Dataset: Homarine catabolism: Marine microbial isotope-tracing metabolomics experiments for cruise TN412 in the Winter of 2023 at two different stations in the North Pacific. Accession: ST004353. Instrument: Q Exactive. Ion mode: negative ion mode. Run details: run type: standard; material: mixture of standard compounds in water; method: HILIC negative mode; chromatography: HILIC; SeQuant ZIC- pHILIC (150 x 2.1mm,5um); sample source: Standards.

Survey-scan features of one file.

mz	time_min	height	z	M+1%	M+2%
149.082	2.14	4.3e4	-	-	-
184.007	2.14	4.2e4	-	-	-
239.106	2.14	4.1e4	-	-	-
191.071	2.15	2.4e5	-	-	-
138.019	2.15	1.0e5	-	-	-
61.037	2.15	5.1e4	-	-	-
61.004	2.17	7.7e4	-	-	-
230.936	2.17	5.0e4	-	-	-
115.075	2.18	2.5e5	-	-	-
113.035	2.18	5.4e4	-	-	-
109.051	2.18	4.3e4	-	-	-
171.011	2.20	1.1e5	-	-	-
115.029	2.20	5.9e4	-	-	-
87.008	2.20	4.2e4	-	-	-
283.630	2.21	3.9e4	-	-	-
74.990	2.23	3.4e5	-	-	-
92.021	2.23	1.6e5	-	-	-
93.018	2.23	7.7e4	-	-	-
201.089	2.23	5.1e4	-	-	-
201.077	2.24	4.0e5	-	-	-
93.000	2.24	9.4e4	-	-	-
229.072	2.26	1.2e5	-	-	-
83.013	2.27	4.5e5	-	-	-
71.013	2.27	3.2e5	-	-	-
206.082	2.27	2.5e5	-	-	-
115.039	2.27	1.7e5	-	-	-
271.083	2.27	1.3e5	-	-	-
123.044	2.27	9.6e4	-	-	-
269.067	2.29	2.9e5	-	-	-
135.970	2.29	8.3e4	-	-	-
129.055	2.29	6.8e4	-	-	-
121.059	2.29	5.5e4	-	-	-
123.966	2.29	5.0e4	-	-	-
163.963	2.29	4.3e4	-	-	-
190.943	2.29	4.3e4	-	-	-
61.001	2.30	4.1e5	-	-	-
187.061	2.30	2.8e5	-	-	-
61.036	2.30	7.5e4	-	-	-
131.035	2.35	4.9e5	-	-	-
148.051	2.35	4.8e5	-	-	-
157.051	2.35	4.5e5	-	-	-
110.035	2.35	4.1e5	-	-	-
186.078	2.35	2.8e5	-	-	-
144.056	2.35	2.4e5	-	-	-
173.083	2.35	2.3e5	-	-	-
189.078	2.35	2.2e5	-	-	-
93.008	2.35	1.7e5	-	-	-
69.008	2.35	1.6e5	-	-	-
116.024	2.35	1.5e5	-	-	-
76.987	2.35	1.4e5	-	-	-
185.083	2.35	1.3e5	-	-	-
135.055	2.35	1.3e5	-	-	-
202.073	2.35	1.2e5	-	-	-
137.035	2.35	1.2e5	-	-	-
174.078	2.35	1.2e5	-	-	-
156.056	2.35	9.4e4	-	-	-
205.072	2.35	8.8e4	-	-	-
142.040	2.35	8.5e4	-	-	-
117.020	2.35	7.3e4	-	-	-
149.082	2.35	6.1e4	-	-	-
200.057	2.35	5.4e4	-	-	-
115.029	2.35	5.4e4	-	-	-
771.744	2.35	4.3e4	-	-	-
130.040	2.36	4.7e5	-	-	-
171.067	2.36	3.9e5	-	-	-
90.009	2.36	2.3e5	-	-	-
108.056	2.36	2.0e5	-	-	-
198.078	2.36	1.5e5	-	-	-
89.013	2.36	1.2e5	-	-	-
173.046	2.36	1.1e5	-	-	-
95.060	2.36	7.9e4	-	-	-
296.082	2.36	5.2e4	-	-	-
93.045	2.38	5.3e4	-	-	-
61.037	2.38	5.0e4	-	-	-
61.004	2.40	5.2e4	-	-	-
148.069	2.41	1.3e5	-	-	-
738.758	2.41	5.1e4	-	-	-
101.980	2.43	4.2e4	-	-	-
66.009	2.44	4.4e5	-	-	-
96.959	2.44	3.4e5	-	-	-
135.067	2.44	3.3e5	-	-	-
175.062	2.44	2.4e5	-	-	-
179.057	2.44	2.1e5	-	-	-
177.078	2.44	2.0e5	-	-	-
202.073	2.44	1.8e5	-	-	-
160.062	2.44	1.5e5	-	-	-
119.024	2.44	1.2e5	-	-	-
94.040	2.44	1.2e5	-	-	-
225.089	2.44	1.1e5	-	-	-
84.019	2.44	1.1e5	-	-	-
119.048	2.44	9.1e4	-	-	-
204.089	2.44	7.5e4	-	-	-
96.008	2.44	7.1e4	-	-	-
228.089	2.44	7.0e4	-	-	-
176.082	2.44	6.0e4	-	-	-
139.050	2.44	6.0e4	-	-	-
112.039	2.44	6.0e4	-	-	-
199.073	2.44	5.9e4	-	-	-
94.004	2.44	5.8e4	-	-	-
227.105	2.44	5.7e4	-	-	-
196.062	2.44	5.4e4	-	-	-
124.001	2.44	5.2e4	-	-	-
191.057	2.44	5.1e4	-	-	-
87.008	2.44	5.0e4	-	-	-
151.050	2.44	5.0e4	-	-	-
112.051	2.44	4.9e4	-	-	-
218.105	2.44	4.6e4	-	-	-
85.040	2.44	4.5e4	-	-	-
99.055	2.44	4.3e4	-	-	-
149.046	2.46	1.6e5	-	-	-
191.093	2.46	8.6e4	-	-	-
685.776	2.46	7.8e4	-	-	-
158.072	2.46	6.8e4	-	-	-
193.073	2.46	5.0e4	-	-	-
123.019	2.46	4.5e4	-	-	-
125.071	2.46	4.2e4	-	-	-
155.035	2.46	4.1e4	-	-	-
95.975	2.53	4.7e4	-	-	-
151.023	2.55	1.9e5	-	-	-
295.907	2.55	5.3e4	-	-	-
150.027	2.55	4.4e4	-	-	-
250.037	2.55	4.4e4	-	-	-
122.035	2.56	2.9e5	-	-	-
161.046	2.56	1.1e5	-	-	-
114.935	2.56	6.2e4	-	-	-
143.035	2.56	6.0e4	-	-	-
134.059	2.56	5.1e4	-	-	-
200.057	2.56	5.0e4	-	-	-
137.071	2.56	5.0e4	-	-	-
72.008	2.56	4.9e4	-	-	-
146.024	2.56	4.3e4	-	-	-
80.916	2.56	3.9e4	-	-	-
184.007	2.58	4.4e4	-	-	-
63.999	2.61	8.8e4	-	-	-
311.169	2.66	4.1e4	-	-	-
283.630	2.67	4.2e4	-	-	-
211.912	2.69	6.8e4	-	-	-
212.017	2.69	5.3e4	-	-	-
229.935	2.69	4.5e4	-	-	-
61.017	2.70	2.4e5	-	-	-
212.240	2.70	4.1e4	-	-	-
151.039	2.72	4.1e4	-	-	-
199.170	2.73	4.5e4	-	-	-
76.987	2.75	1.8e5	-	-	-
211.074	2.77	7.6e4	-	-	-
129.091	2.77	5.2e4	-	-	-
205.072	2.77	4.9e4	-	-	-
139.050	2.77	4.6e4	-	-	-
229.085	2.77	4.1e4	-	-	-
120.019	2.78	5.7e4	-	-	-
199.062	2.78	4.1e4	-	-	-
188.057	2.80	6.0e4	-	-	-
117.019	2.80	5.3e4	-	-	-
169.051	2.80	4.9e4	-	-	-
212.235	2.80	4.7e4	-	-	-
176.057	2.80	4.6e4	-	-	-
149.082	2.80	4.5e4	-	-	-
93.045	2.80	3.9e4	-	-	-
228.089	2.81	5.0e4	-	-	-
139.062	2.81	3.9e4	-	-	-
337.906	2.83	5.0e4	-	-	-
283.638	2.86	4.8e4	-	-	-
114.935	2.87	8.0e4	-	-	-
312.914	2.87	5.4e4	-	-	-
239.140	2.89	6.2e4	-	-	-
61.004	2.89	4.2e4	-	-	-
325.066	2.91	6.5e4	-	-	-
212.876	2.92	3.9e4	-	-	-
263.065	2.94	1.9e5	-	-	-
241.083	2.95	3.4e5	-	-	-
303.058	2.95	9.8e4	-	-	-
304.079	2.97	7.3e4	-	-	-
71.013	2.97	6.2e4	-	-	-
114.935	2.97	5.9e4	-	-	-
148.112	2.98	4.3e4	-	-	-
242.105	3.00	4.7e4	-	-	-
112.039	3.01	4.5e4	-	-	-
66.009	3.03	3.4e5	-	-	-
126.038	3.03	1.3e5	-	-	-
206.046	3.03	1.1e5	-	-	-
104.024	3.03	9.4e4	-	-	-
94.040	3.03	7.9e4	-	-	-
104.042	3.03	5.8e4	-	-	-
457.928	3.03	4.3e4	-	-	-
164.057	3.03	4.1e4	-	-	-
125.071	3.03	4.0e4	-	-	-
94.004	3.04	5.0e4	-	-	-
237.089	3.04	4.4e4	-	-	-
242.086	3.07	4.3e4	-	-	-
155.036	3.09	7.1e4	-	-	-
229.084	3.09	5.7e4	-	-	-
158.035	3.09	4.6e4	-	-	-
311.169	3.09	4.4e4	-	-	-
243.100	3.10	6.0e4	-	-	-
193.073	3.10	4.6e4	-	-	-
170.996	3.12	4.7e4	-	-	-
61.001	3.13	2.7e5	-	-	-
114.935	3.13	5.9e4	-	-	-
61.017	3.15	2.3e5	-	-	-
102.027	3.15	9.7e4	-	-	-
90.009	3.16	3.6e5	-	-	-
108.019	3.16	2.1e5	-	-	-
93.008	3.16	2.1e5	-	-	-
184.062	3.16	1.5e5	-	-	-
133.040	3.16	1.4e5	-	-	-
156.056	3.16	1.3e5	-	-	-
95.060	3.16	1.1e5	-	-	-
204.089	3.16	1.0e5	-	-	-
100.011	3.16	9.6e4	-	-	-
211.074	3.16	7.5e4	-	-	-
143.035	3.16	7.3e4	-	-	-
131.060	3.16	4.9e4	-	-	-
159.030	3.16	4.9e4	-	-	-
151.070	3.16	4.3e4	-	-	-
139.062	3.16	4.0e4	-	-	-
61.027	3.18	7.7e4	-	-	-
473.283	3.18	4.3e4	-	-	-
224.094	3.18	4.1e4	-	-	-
119.035	3.20	5.3e4	-	-	-
61.004	3.20	4.2e4	-	-	-
108.044	3.23	5.9e4	-	-	-
184.007	3.23	4.8e4	-	-	-
83.013	3.24	5.1e4	-	-	-
632.793	3.24	4.9e4	-	-	-
96.959	3.24	4.2e4	-	-	-
187.073	3.26	6.0e4	-	-	-
131.043	3.26	4.6e4	-	-	-
824.726	3.27	7.8e4	-	-	-
210.078	3.29	1.1e5	-	-	-
107.049	3.29	5.0e4	-	-	-
211.912	3.29	4.1e4	-	-	-
238.127	3.29	4.0e4	-	-	-
242.105	3.29	3.9e4	-	-	-
65.997	3.30	3.8e5	-	-	-
86.024	3.30	3.3e5	-	-	-
162.078	3.30	1.8e5	-	-	-
99.019	3.30	1.8e5	-	-	-
69.008	3.30	1.7e5	-	-	-
134.046	3.30	1.4e5	-	-	-
111.019	3.30	1.3e5	-	-	-
109.051	3.30	8.7e4	-	-	-
84.027	3.30	8.5e4	-	-	-
138.030	3.30	7.5e4	-	-	-
76.003	3.30	6.7e4	-	-	-
87.008	3.30	4.2e4	-	-	-
213.074	3.32	1.7e5	-	-	-
61.003	3.32	1.1e5	-	-	-
74.024	3.32	1.1e5	-	-	-
117.020	3.32	9.3e4	-	-	-
218.105	3.32	7.8e4	-	-	-
121.059	3.32	7.4e4	-	-	-
93.045	3.32	6.4e4	-	-	-
125.071	3.32	6.0e4	-	-	-
114.935	3.32	5.0e4	-	-	-
191.057	3.32	4.7e4	-	-	-
151.050	3.32	4.7e4	-	-	-
148.069	3.32	4.3e4	-	-	-
179.057	3.35	4.1e4	-	-	-
79.029	3.36	1.0e5	-	-	-
140.046	3.36	7.9e4	-	-	-
139.050	3.36	7.2e4	-	-	-
579.812	3.36	5.7e4	-	-	-
95.024	3.38	4.7e5	-	-	-
186.078	3.38	4.2e5	-	-	-
76.987	3.38	4.1e5	-	-	-
96.056	3.38	3.9e5	-	-	-
67.029	3.38	3.3e5	-	-	-
97.040	3.38	2.8e5	-	-	-
173.083	3.38	2.5e5	-	-	-
172.062	3.38	2.4e5	-	-	-
116.024	3.38	2.4e5	-	-	-
149.046	3.38	2.2e5	-	-	-
189.078	3.38	2.2e5	-	-	-
190.073	3.38	1.8e5	-	-	-
200.094	3.38	1.7e5	-	-	-
160.051	3.38	1.6e5	-	-	-
104.024	3.38	1.5e5	-	-	-
123.067	3.38	1.5e5	-	-	-
160.062	3.38	1.4e5	-	-	-
158.046	3.38	1.4e5	-	-	-
191.093	3.38	1.4e5	-	-	-
84.019	3.38	1.3e5	-	-	-
119.024	3.38	1.3e5	-	-	-
135.030	3.38	1.2e5	-	-	-
122.071	3.38	1.2e5	-	-	-
158.072	3.38	1.2e5	-	-	-
152.046	3.38	1.1e5	-	-	-
173.046	3.38	1.1e5	-	-	-
127.050	3.38	1.1e5	-	-	-
183.067	3.38	1.1e5	-	-	-
148.062	3.38	1.1e5	-	-	-
117.045	3.38	1.0e5	-	-	-
188.057	3.38	9.3e4	-	-	-
151.062	3.38	9.2e4	-	-	-
112.039	3.38	8.7e4	-	-	-
166.062	3.38	8.6e4	-	-	-
147.030	3.38	8.4e4	-	-	-
94.004	3.38	8.4e4	-	-	-
149.082	3.38	8.1e4	-	-	-
193.073	3.38	7.9e4	-	-	-
176.082	3.38	7.8e4	-	-	-
196.062	3.38	7.4e4	-	-	-
137.046	3.38	7.3e4	-	-	-
96.044	3.38	7.2e4	-	-	-
146.046	3.38	7.1e4	-	-	-
119.035	3.38	7.0e4	-	-	-
187.098	3.38	6.9e4	-	-	-
99.055	3.38	5.2e4	-	-	-
152.082	3.38	5.1e4	-	-	-
112.051	3.38	5.0e4	-	-	-
200.057	3.38	4.7e4	-	-	-
178.062	3.38	4.7e4	-	-	-
172.051	3.38	4.4e4	-	-	-
171.067	3.39	4.8e5	1	12	-
157.051	3.39	4.8e5	-	-	-
122.035	3.39	4.0e5	-	-	-
159.067	3.39	3.8e5	1	10	-
175.062	3.39	3.3e5	-	-	-
144.056	3.39	3.3e5	-	-	-
162.067	3.39	3.1e5	-	-	-
177.078	3.39	3.0e5	-	-	-
146.071	3.39	3.0e5	-	-	-
134.071	3.39	2.9e5	-	-	-
135.067	3.39	2.5e5	-	-	-
121.040	3.39	2.3e5	-	-	-
119.060	3.39	2.1e5	-	-	-
89.013	3.39	2.1e5	-	-	-
198.078	3.39	2.0e5	-	-	-
174.078	3.39	1.6e5	-	-	-
161.046	3.39	1.5e5	-	-	-
165.077	3.39	1.5e5	-	-	-
187.062	3.39	1.4e5	-	-	-
202.073	3.39	1.3e5	-	-	-
213.089	3.39	1.3e5	-	-	-
146.035	3.39	1.3e5	-	-	-
216.089	3.39	1.2e5	-	-	-
185.083	3.39	1.2e5	-	-	-
94.040	3.39	1.2e5	-	-	-
164.082	3.39	1.1e5	-	-	-
188.094	3.39	1.1e5	-	-	-
201.078	3.39	1.0e5	-	-	-
142.040	3.39	9.7e4	-	-	-
228.089	3.39	8.8e4	-	-	-
115.029	3.39	8.7e4	-	-	-
174.067	3.39	8.4e4	-	-	-
239.105	3.39	7.6e4	-	-	-
199.073	3.39	7.3e4	-	-	-
169.051	3.39	6.9e4	-	-	-
119.048	3.39	5.6e4	-	-	-
155.036	3.39	5.5e4	-	-	-
197.083	3.39	5.5e4	-	-	-
255.100	3.39	5.4e4	-	-	-
229.084	3.39	5.2e4	-	-	-
237.089	3.39	4.8e4	-	-	-
129.045	3.39	4.3e4	-	-	-
107.024	3.41	3.2e5	-	-	-
114.019	3.41	1.5e5	-	-	-
98.035	3.41	1.4e5	-	-	-
225.089	3.41	1.2e5	-	-	-
115.050	3.41	6.7e4	-	-	-
230.105	3.41	6.5e4	-	-	-
139.062	3.41	5.3e4	-	-	-
180.077	3.41	4.8e4	-	-	-
165.041	3.41	4.2e4	-	-	-
116.034	3.41	4.1e4	-	-	-
161.082	3.42	1.7e5	-	-	-
164.046	3.42	8.1e4	-	-	-
85.040	3.42	6.6e4	-	-	-
110.024	3.42	4.9e4	-	-	-
72.008	3.44	5.1e4	-	-	-
238.128	3.44	4.4e4	-	-	-
107.060	3.44	4.3e4	-	-	-
87.044	3.45	3.6e5	-	-	-
98.024	3.45	1.5e5	-	-	-
205.072	3.45	6.1e4	-	-	-
71.013	3.45	4.7e4	-	-	-
224.094	3.45	4.6e4	-	-	-
203.093	3.47	9.7e4	-	-	-
189.089	3.47	6.8e4	-	-	-
61.027	3.47	6.4e4	-	-	-
632.793	3.47	5.4e4	-	-	-
171.138	3.48	4.2e4	-	-	-
738.758	3.48	4.0e4	-	-	-
87.008	3.51	4.3e4	-	-	-
132.037	3.51	4.1e4	-	-	-
114.935	3.56	4.7e4	-	-	-
78.918	3.58	1.1e5	-	-	-
61.017	3.62	3.8e5	-	-	-
209.043	3.62	5.5e4	-	-	-
165.111	3.64	6.1e4	-	-	-
579.811	3.64	5.0e4	-	-	-
129.091	3.64	5.0e4	-	-	-
212.132	3.64	4.8e4	-	-	-
61.017	3.65	2.1e5	-	-	-
311.169	3.65	5.1e4	-	-	-
243.100	3.65	4.9e4	-	-	-
141.001	3.68	9.5e4	-	-	-
93.045	3.68	4.4e4	-	-	-
116.927	3.70	3.2e5	-	-	-
61.002	3.70	1.4e5	-	-	-
